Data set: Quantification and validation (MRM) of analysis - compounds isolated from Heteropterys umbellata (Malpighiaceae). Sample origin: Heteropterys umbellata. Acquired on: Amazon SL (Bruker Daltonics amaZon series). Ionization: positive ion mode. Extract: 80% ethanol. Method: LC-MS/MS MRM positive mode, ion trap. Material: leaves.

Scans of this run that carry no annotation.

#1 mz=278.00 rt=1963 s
278.16[1000] | 276.37[114] | 276.06[254]

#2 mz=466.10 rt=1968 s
466.35[1000] | 465.56[846] | 465.30[887]

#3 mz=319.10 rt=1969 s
319.30[139] | 319.14[1000] | 317.15[29] | 316.90[518]

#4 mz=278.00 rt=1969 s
278.14[1000] | 277.85[107] | 276.17[129] | 275.68[74]

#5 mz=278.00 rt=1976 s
278.17[1000] | 277.85[116] | 276.14[416] | 275.68[81] | 275.36[46]

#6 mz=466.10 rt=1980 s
466.20[49] | 464.29[1000]

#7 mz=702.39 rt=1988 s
667.51[514] | 657.32[414] | 655.54[512] | 514.20[396] | 461.32[645] | 429.20[521] | 383.15[422] | 371.19[1000] | 340.95[427] | 295.07[480]

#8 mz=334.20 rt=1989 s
332.33[338] | 317.16[1000] | 316.21[556] | 315.19[536] | 227.10[567] | 205.20[571] | 169.12[966] | 123.27[400] | 113.44[361] | 109.44[355]

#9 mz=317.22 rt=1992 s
299.31[113] | 298.49[123] | 298.10[1000] | 257.07[693] | 242.95[415] | 215.07[360] | 169.07[653] | 166.07[218] | 149.19[416] | 105.42[295]

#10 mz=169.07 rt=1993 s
151.02[108] | 149.72[41] | 141.25[68] | 123.61[41] | 123.24[187] | 111.23[35] | 110.09[37] | 109.73[176] | 109.35[1000] | 81.82[42]

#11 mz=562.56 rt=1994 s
544.20[520] | 527.22[680] | 489.28[530] | 403.20[758] | 357.07[1000] | 343.18[555] | 283.11[970] | 271.07[583] | 209.07[624] | 197.08[768]

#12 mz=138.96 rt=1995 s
139.20[1000] | 138.61[26] | 128.07[26] | 121.59[17] | 121.25[85] | 110.19[20] | 97.79[18] | 97.44[118] | 95.89[4] | 95.50[40]

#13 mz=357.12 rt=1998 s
323.39[71] | 322.95[920] | 282.95[235] | 208.19[154] | 201.32[218] | 197.43[90] | 197.02[1000]

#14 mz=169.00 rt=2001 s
151.46[49] | 151.09[286] | 150.03[52] | 141.19[166] | 123.67[47] | 123.30[287] | 111.23[76] | 110.31[67] | 109.74[157] | 109.35[1000]

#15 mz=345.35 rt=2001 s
345.17[578] | 328.13[363] | 327.20[1000] | 271.08[700] | 255.00[318] | 212.46[239] | 197.02[277] | 183.19[293] | 168.95[267] | 123.26[226]

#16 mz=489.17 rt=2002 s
471.28[870] | 470.15[854] | 453.30[504] | 415.19[517] | 341.10[588] | 329.16[859] | 283.01[558] | 255.09[755] | 208.99[1000] | 197.08[597]

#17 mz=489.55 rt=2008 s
411.34[99] | 410.95[825] | 407.05[37] | 299.31[113] | 269.34[124] | 268.96[1000] | 181.57[31] | 181.20[277]

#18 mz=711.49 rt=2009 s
693.35[278] | 595.19[264] | 493.07[624] | 491.95[635] | 477.20[287] | 387.07[393] | 309.19[343] | 271.20[1000] | 267.69[321] | 232.94[360]

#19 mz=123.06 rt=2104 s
123.30[1000] | 95.90[3] | 95.48[11]
